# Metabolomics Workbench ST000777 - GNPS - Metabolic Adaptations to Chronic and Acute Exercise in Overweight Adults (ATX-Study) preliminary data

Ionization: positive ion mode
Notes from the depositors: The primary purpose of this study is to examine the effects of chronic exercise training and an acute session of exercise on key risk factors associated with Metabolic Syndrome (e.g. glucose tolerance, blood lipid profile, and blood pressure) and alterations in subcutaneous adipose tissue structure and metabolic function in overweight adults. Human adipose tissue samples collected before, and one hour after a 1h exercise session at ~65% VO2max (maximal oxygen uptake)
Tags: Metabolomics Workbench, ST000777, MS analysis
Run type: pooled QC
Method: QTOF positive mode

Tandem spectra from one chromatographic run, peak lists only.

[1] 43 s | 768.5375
mz_array = [376.259, 393.288, 453.171, 454.170, 751.501, 768.535]
intensity_array = [999, 602, 58, 87, 75, 84]

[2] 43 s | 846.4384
mz_array = [119.085, 135.079, 281.138, 415.208, 432.236, 846.436]
intensity_array = [147, 143, 89, 999, 442, 114]

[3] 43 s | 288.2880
mz_array = [55.056, 57.071, 81.072, 95.083, 109.099, 120.102, 121.103, 127.109, 133.107, 151.153, 217.195, 235.203, 253.171, 253.218, 271.229, 288.290]
intensity_array = [24, 30, 46, 42, 36, 23, 44, 30, 36, 33, 143, 164, 34, 542, 194, 999]

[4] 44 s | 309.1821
mz_array = [127.092]
intensity_array = [999]

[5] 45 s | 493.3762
mz_array = [88.118, 102.129, 251.069, 420.237, 431.163, 433.096, 433.124, 457.336, 493.376]
intensity_array = [16, 182, 16, 11, 11, 11, 27, 28, 999]

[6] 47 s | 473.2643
mz_array = [59.062, 241.154, 316.182, 413.038, 473.263]
intensity_array = [120, 17, 66, 6, 999]

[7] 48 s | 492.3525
mz_array = [88.076, 88.114, 184.071, 208.119, 251.048, 309.199, 363.185, 375.253, 393.258, 419.242, 475.324]
intensity_array = [115, 999, 264, 177, 130, 72, 156, 397, 406, 377, 402]

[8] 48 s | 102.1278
mz_array = [60.047, 60.084, 102.130]
intensity_array = [423, 199, 999]

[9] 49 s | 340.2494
mz_array = [84.087, 149.031, 193.066, 266.189, 322.186, 340.247]
intensity_array = [74, 49, 223, 131, 432, 999]

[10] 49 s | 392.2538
mz_array = [57.073, 98.975, 149.032, 207.111, 271.931, 271.949, 288.069, 308.181, 308.199, 331.955, 332.004, 374.254, 392.251]
intensity_array = [41, 32, 119, 47, 138, 36, 37, 38, 139, 59, 59, 357, 999]

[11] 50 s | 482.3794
mz_array = [285.222, 313.219, 327.273, 387.334, 401.340, 411.327, 419.345, 429.329, 429.347, 430.338, 447.342, 465.359]
intensity_array = [46, 65, 50, 138, 285, 521, 94, 539, 82, 57, 905, 999]

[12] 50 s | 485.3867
mz_array = [88.108, 262.152, 315.273, 317.266, 404.366, 413.334, 414.333, 414.357, 432.345, 432.366, 449.369, 450.354, 450.383, 467.367, 467.381, 468.382]
intensity_array = [41, 143, 157, 157, 888, 359, 419, 419, 704, 566, 374, 999, 468, 382, 318, 955]

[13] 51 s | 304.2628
mz_array = [113.060, 203.140, 219.169]
intensity_array = [999, 217, 959]

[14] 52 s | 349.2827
mz_array = [98.979, 98.990, 123.118, 227.123, 254.914, 272.981, 276.196, 286.899, 296.924, 305.197, 331.946, 332.015, 349.287]
intensity_array = [33, 25, 16, 51, 67, 28, 347, 119, 14, 44, 46, 138, 999]

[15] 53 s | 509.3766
mz_array = [88.111, 389.083, 438.358, 449.124, 456.356, 474.372, 491.373, 492.383, 509.382]
intensity_array = [37, 116, 82, 83, 125, 255, 606, 217, 999]

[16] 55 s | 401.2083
mz_array = [59.062, 88.112, 89.116, 296.949, 341.096, 401.212]
intensity_array = [212, 128, 43, 156, 126, 999]

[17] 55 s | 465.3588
mz_array = [423.255, 465.365]
intensity_array = [37, 999]

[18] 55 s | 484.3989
mz_array = [149.128, 205.156, 305.258, 315.278, 337.238, 380.084, 389.340, 403.357, 403.382, 413.338, 413.358, 431.357, 449.366, 467.372, 484.405]
intensity_array = [44, 104, 95, 64, 66, 106, 143, 583, 109, 619, 202, 976, 722, 999, 119]

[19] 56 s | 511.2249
mz_array = [119.090, 215.047, 333.124, 393.151, 511.223]
intensity_array = [124, 33, 41, 169, 999]

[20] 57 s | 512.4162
mz_array = [89.056, 119.090, 133.077, 133.092, 215.049, 327.201, 393.147, 394.138, 394.159, 434.177, 495.383, 512.411]
intensity_array = [48, 83, 58, 19, 99, 366, 33, 100, 134, 123, 169, 999]

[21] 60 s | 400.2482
mz_array = [88.113, 257.976, 271.151, 339.968, 339.983, 383.259, 383.290, 400.250]
intensity_array = [980, 214, 274, 41, 164, 87, 174, 999]

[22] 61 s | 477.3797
mz_array = [102.129, 336.255, 372.975, 477.382]
intensity_array = [72, 26, 28, 999]

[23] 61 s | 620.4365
mz_array = [89.062, 165.084, 491.290, 511.226, 560.240, 603.225, 603.405, 603.424, 620.442]
intensity_array = [46, 21, 89, 36, 57, 159, 168, 193, 999]

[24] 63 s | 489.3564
mz_array = [429.156, 472.332, 489.357]
intensity_array = [43, 135, 999]

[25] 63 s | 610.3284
mz_array = [184.072, 355.064, 511.224, 557.458]
intensity_array = [67, 92, 999, 58]

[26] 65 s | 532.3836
mz_array = [86.105, 104.109, 277.214, 359.220, 403.227, 473.216, 515.344, 515.364, 515.382, 532.389]
intensity_array = [27, 40, 129, 37, 117, 313, 231, 110, 44, 999]

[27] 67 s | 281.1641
mz_array = [99.977, 100.970, 100.977, 149.025, 150.026, 150.042, 151.026, 202.051, 206.099, 245.223, 248.985, 281.166]
intensity_array = [104, 105, 315, 610, 691, 170, 999, 99, 150, 55, 165, 779]

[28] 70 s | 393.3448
mz_array = [292.192, 302.191, 376.261, 393.344]
intensity_array = [68, 82, 999, 281]

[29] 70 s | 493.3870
mz_array = [119.086, 415.164, 476.304, 493.392]
intensity_array = [165, 999, 82, 168]

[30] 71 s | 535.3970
mz_array = [256.967, 339.247, 339.274, 414.964, 475.133, 476.253, 535.397]
intensity_array = [45, 262, 63, 29, 31, 46, 999]

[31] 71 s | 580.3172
mz_array = [88.111, 184.069, 503.333, 520.284, 521.334, 522.340, 563.431, 580.311]
intensity_array = [68, 17, 56, 57, 57, 399, 59, 999]

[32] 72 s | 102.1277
mz_array = [60.047, 60.084, 102.130]
intensity_array = [419, 184, 999]

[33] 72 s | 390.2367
mz_array = [57.069, 57.077, 306.177, 306.189, 390.242]
intensity_array = [21, 42, 244, 49, 999]

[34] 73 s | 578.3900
mz_array = [184.073, 502.333, 520.339, 578.391]
intensity_array = [162, 67, 999, 137]

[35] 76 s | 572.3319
mz_array = [124.998, 184.072, 185.072, 461.035, 542.318, 570.546, 572.336]
intensity_array = [61, 385, 18, 38, 21, 21, 999]

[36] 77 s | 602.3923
mz_array = [184.073, 526.328, 544.338, 602.391]
intensity_array = [121, 46, 999, 92]

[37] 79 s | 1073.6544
mz_array = [483.256, 507.260, 520.332, 520.353, 542.329, 543.313, 544.318, 544.346, 545.359, 559.297, 566.327, 970.397, 1061.650, 1061.694, 1073.648]
intensity_array = [109, 34, 76, 120, 514, 58, 56, 79, 48, 29, 73, 23, 332, 41, 999]

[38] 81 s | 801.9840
mz_array = [483.247, 542.322, 543.324, 801.986]
intensity_array = [318, 999, 52, 325]

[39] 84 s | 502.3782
mz_array = [203.177, 216.061, 269.226, 287.238, 313.274, 330.279, 359.207, 361.275, 441.241, 443.276, 484.284, 485.348]
intensity_array = [61, 44, 62, 70, 108, 138, 60, 999, 45, 254, 628, 184]

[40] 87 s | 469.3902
mz_array = [95.088, 109.099, 189.162, 195.178, 207.173, 229.196, 247.162, 247.239, 251.203, 283.251, 289.257, 291.235, 309.246, 349.158, 349.181, 349.352, 367.354, 397.343, 405.382, 409.186, 409.228, 415.356, 433.370, 469.392]
intensity_array = [19, 20, 33, 20, 28, 29, 23, 30, 31, 24, 49, 153, 25, 52, 63, 36, 74, 82, 19, 29, 49, 385, 415, 999]
